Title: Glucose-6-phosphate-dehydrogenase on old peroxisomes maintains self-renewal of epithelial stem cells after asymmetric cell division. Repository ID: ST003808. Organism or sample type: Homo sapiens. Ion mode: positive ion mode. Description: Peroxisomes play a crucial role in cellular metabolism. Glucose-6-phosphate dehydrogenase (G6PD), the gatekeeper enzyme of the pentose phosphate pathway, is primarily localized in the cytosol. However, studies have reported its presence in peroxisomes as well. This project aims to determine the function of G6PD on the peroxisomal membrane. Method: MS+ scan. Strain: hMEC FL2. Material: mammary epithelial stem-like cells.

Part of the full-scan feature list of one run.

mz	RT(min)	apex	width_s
400.200	0.34	6.0e2	16
433.200	0.71	3.5e4	8
525.200	0.71	2.5e4	12
437.200	0.92	7.2e3	10
433.100	1.36	3.6e3	16
452.200	1.42	5.1e4	14
616.100	2.00	7.8e3	26
400.200	2.64	1.4e3	22
529.400	2.75	4.3e5	16
973.700	3.02	7.3e3	8
529.400	3.49	6.7e4	28
551.400	3.63	3.6e3	16
425.200	3.69	1.8e3	18
528.400	4.10	2.2e3	16
529.400	4.14	2.4e4	14
422.200	4.17	2.0e3	16
403.200	4.27	2.3e3	18
530.400	4.30	5.0e3	10
413.200	4.58	2.4e3	26
530.400	4.64	3.5e3	10
402.200	4.88	9.8e3	18
555.100	4.98	4.3e3	12
445.400	5.05	1.6e4	12
409.200	5.05	4.0e3	12
424.200	5.32	3.2e3	16
446.400	5.39	6.7e3	16
529.400	5.39	5.2e3	26
450.400	5.73	3.4e3	16
403.200	5.80	2.4e3	22
413.200	5.93	1.7e3	29
450.200	6.07	2.7e3	18
493.400	6.44	2.1e3	12
436.200	6.44	2.0e3	14
429.200	6.47	6.8e3	8
492.400	6.54	5.7e3	8
413.100	6.92	1.9e3	18
548.400	7.25	2.7e3	10
478.400	7.70	3.7e3	20
419.200	7.73	6.0e3	31
413.200	7.93	1.8e3	20
